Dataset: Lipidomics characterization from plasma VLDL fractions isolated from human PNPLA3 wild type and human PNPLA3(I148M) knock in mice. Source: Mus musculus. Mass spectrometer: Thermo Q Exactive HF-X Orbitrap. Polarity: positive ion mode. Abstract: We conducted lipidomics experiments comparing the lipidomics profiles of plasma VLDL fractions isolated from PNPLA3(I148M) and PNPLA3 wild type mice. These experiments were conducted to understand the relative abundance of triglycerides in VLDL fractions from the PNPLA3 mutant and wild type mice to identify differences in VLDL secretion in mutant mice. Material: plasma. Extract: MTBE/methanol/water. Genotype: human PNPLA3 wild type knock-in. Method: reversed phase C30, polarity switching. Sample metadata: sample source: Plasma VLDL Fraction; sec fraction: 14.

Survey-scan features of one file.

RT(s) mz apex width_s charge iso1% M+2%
720 211.0927 1.6e5 58 - - -
720 338.2174 1.1e5 327 - - -
720 230.1751 1.1e5 9 - - -
721 847.6041 2.2e5 7 - - -
721 570.5479 1.3e5 5 - - -
721 432.2383 1.1e5 79 - - -
721 354.2848 9.6e4 17 - - -
722 201.1598 1.5e5 239 - - -
722 550.5392 1.2e5 60 - - -
722 801.7279 1.1e5 4 - - -
722 270.1559 1.1e5 92 - - -
723 710.6162 3.5e5 29 - - -
723 210.1603 1.4e5 215 - - -
723 291.2535 1.2e5 175 - - -
723 567.4915 1.1e5 5 - - -
723 253.1773 1.1e5 13 - - -
723 254.1689 1.0e5 11 - - -
723 327.3003 9.3e4 7 - - -
724 224.8906 1.4e5 4 - - -
724 455.3774 1.3e5 244 - - -
724 335.2552 1.0e5 13 - - -
724 335.2190 9.8e4 6 - - -
724 855.7402 9.4e4 8 - - -
725 293.2088 1.4e5 82 - - -
725 231.1201 1.4e5 116 - - -
725 251.2230 1.2e5 161 - - -
725 240.1706 1.2e5 24 - - -
725 681.5796 1.1e5 8 - - -
725 295.2128 1.1e5 105 - - -
725 296.2070 1.1e5 7 - - -
725 204.1239 1.0e5 33 - - -
726 508.5818 3.1e5 9 1 51 -
727 331.2089 1.3e5 45 - - -
727 353.1933 1.2e5 7 - - -
727 281.1721 1.1e5 9 - - -
727 339.0512 9.6e4 16 - - -
728 345.1883 1.5e5 152 - - -
728 323.2190 1.4e5 304 - - -
728 289.1619 1.4e5 266 - - -
728 724.7041 1.3e5 9 - - -
728 239.0801 1.1e5 14 - - -
728 216.1594 1.1e5 17 - - -
729 457.2773 1.6e5 117 - - -
729 756.6808 1.3e5 16 - - -
730 265.2386 1.5e5 80 - - -
730 266.1966 1.3e5 171 - - -
730 309.1305 1.0e5 9 - - -
730 262.2376 9.9e4 10 - - -
731 744.7007 3.1e5 26 - - -
731 308.2432 1.6e5 133 - - -
731 381.3404 1.1e5 14 - - -
732 769.6912 4.2e5 28 - - -
732 669.6205 2.0e5 26 - - -
732 547.3993 2.0e5 5 - - -
732 443.1829 1.8e5 63 - - -
732 567.4919 1.8e5 40 - - -
732 685.6938 1.7e5 16 - - -
732 231.1350 1.1e5 285 - - -
733 221.1760 1.6e5 218 - - -
733 244.1404 1.5e5 14 - - -
733 293.2698 1.4e5 66 - - -
733 283.1875 1.4e5 204 - - -
733 546.2855 1.3e5 66 - - -
733 211.1692 1.2e5 8 - - -
734 828.5515 3.8e5 8 1 63 -
734 700.6359 2.7e5 22 - - -
734 758.6773 2.6e5 30 - - -
734 750.7230 1.8e5 27 - - -
734 222.1348 1.7e5 43 - - -
734 268.1759 1.7e5 11 - - -
734 227.1004 1.4e5 61 - - -
734 732.6894 1.3e5 18 - - -
734 240.1808 1.1e5 31 - - -
734 201.6434 1.0e5 6 - - -
734 753.7196 3.9e5 24 1 62 -
734 360.3235 3.8e5 7 - - -
734 800.7255 2.2e5 29 1 57 -
734 268.1022 2.0e5 16 - - -
734 381.2975 1.9e5 4 - - -
734 512.3015 1.8e5 16 - - -
734 282.1171 1.7e5 11 - - -
734 309.2278 1.7e5 108 - - -
734 248.1352 1.6e5 221 - - -
734 339.2139 1.4e5 113 - - -
734 225.1960 1.3e5 13 - - -
734 437.1930 1.2e5 11 - - -
734 220.9346 1.2e5 15 - - -
734 267.1930 1.2e5 63 - - -
734 201.6384 1.2e5 10 - - -
734 309.1669 1.2e5 10 - - -
734 318.3002 1.2e5 6 - - -
735 556.5303 3.0e5 13 - - -
735 546.4883 2.8e5 10 - - -
735 998.2890 2.2e5 4 - - -
735 214.1299 2.2e5 324 - - -
735 244.1655 1.8e5 40 - - -
735 239.1043 1.4e5 19 - - -
735 673.5302 1.1e5 8 - - -
736 265.0907 3.3e5 10 - - -
736 339.1388 3.3e5 13 - - -
736 281.1219 2.6e5 14 - - -
736 393.4221 2.6e5 6 - - -
736 388.8004 2.5e5 9 2 65 -
736 266.1474 1.7e5 56 - - -
736 999.8714 1.5e5 5 - - -
736 225.0652 1.4e5 13 - - -
736 209.1649 1.4e5 136 - - -
736 266.1384 1.0e5 13 - - -
737 549.5357 4.1e5 30 1 40 -
737 283.0801 3.9e5 12 - - -
737 409.3129 3.6e5 13 - - -
737 237.0959 3.0e5 12 - - -
737 241.0696 2.2e5 14 - - -
737 757.6207 2.2e5 4 2 103 -
737 226.0992 2.1e5 12 - - -
737 207.0854 2.1e5 17 - - -
737 272.1549 1.9e5 77 - - -
737 311.1444 1.8e5 14 - - -
737 237.1344 1.7e5 282 - - -
737 551.2408 1.7e5 22 - - -
737 708.5730 1.6e5 6 - - -
737 323.1453 1.6e5 21 - - -
737 240.1082 1.3e5 9 - - -
737 225.1646 1.3e5 9 - - -
737 302.2335 1.2e5 5 - - -
738 279.1063 3.0e5 13 - - -
738 381.1491 2.9e5 7 - - -
738 224.8900 2.4e5 11 - - -
738 207.1604 2.3e5 371 - - -
738 275.1234 2.2e5 33 - - -
738 223.1187 2.2e5 299 - - -
738 319.2842 1.8e5 107 - - -
738 265.1658 1.7e5 193 - - -
738 375.3892 1.7e5 5 - - -
738 266.1727 1.6e5 26 - - -
738 313.1619 1.5e5 48 - - -
738 359.1673 1.5e5 4 - - -
738 999.2910 1.4e5 4 - - -
739 269.0646 4.0e5 19 - - -
739 353.1544 3.8e5 11 - - -
739 223.0698 3.1e5 15 - - -
739 517.2565 2.6e5 17 - - -
739 423.3451 2.4e5 12 - - -
739 350.2664 2.4e5 20 - - -
739 665.6022 2.1e5 11 - - -
739 839.7929 2.0e5 18 - - -
739 663.6400 2.0e5 25 - - -
739 542.4265 1.9e5 15 - - -
739 276.1067 1.9e5 291 - - -
739 301.1619 1.8e5 97 - - -
739 791.6897 1.8e5 14 - - -
739 367.1702 1.7e5 10 - - -
739 289.1619 1.7e5 7 - - -
739 323.1824 1.7e5 19 - - -
739 799.7229 1.7e5 21 - - -
739 708.6468 1.7e5 7 - - -
739 736.6347 1.6e5 6 - - -
739 432.2805 1.5e5 53 - - -
739 420.3318 1.5e5 46 - - -
739 204.1595 1.5e5 262 - - -
739 430.3641 1.5e5 26 - - -
739 1021.8512 1.4e5 10 - - -
739 250.1295 1.1e5 8 - - -
740 755.6774 3.0e5 29 1 53 -
740 331.1124 2.3e5 59 - - -
740 224.8868 2.2e5 18 - - -
740 533.5409 2.0e5 41 - - -
740 955.7577 1.9e5 4 - - -
740 723.7084 1.8e5 18 - - -
740 279.1814 1.6e5 104 - - -
740 255.1449 1.3e5 39 - - -
740 220.9345 1.2e5 21 - - -
741 786.5251 2.5e5 7 - - -
741 231.0936 2.1e5 248 - - -
741 741.5539 2.0e5 6 - - -
741 214.0498 1.6e5 17 - - -
741 257.1607 1.6e5 154 - - -
741 337.2344 1.6e5 119 - - -
741 855.7418 1.5e5 8 - - -
741 409.2547 1.4e5 24 - - -
741 299.2578 1.4e5 4 - - -
741 337.1979 1.2e5 7 - - -
741 203.1503 1.2e5 59 - - -
742 814.7142 3.1e5 29 1 59 -
742 325.1616 2.0e5 287 - - -
742 346.3331 1.9e5 6 - - -
742 787.7090 1.8e5 3 - - -
742 1022.8547 1.7e5 6 - - -
742 201.1597 1.5e5 21 - - -
742 668.6652 1.5e5 21 - - -
742 384.3257 1.2e5 28 - - -
742 407.3350 1.0e5 7 - - -
742 535.5022 1.2e5 20 - - -
743 798.7202 3.2e5 28 - - -
743 749.7242 1.8e5 18 - - -
743 751.6327 1.6e5 10 - - -
743 875.7555 1.6e5 8 - - -
743 323.2189 1.5e5 23 - - -
743 293.1967 1.2e5 12 - - -
744 760.6706 3.4e5 12 - - -
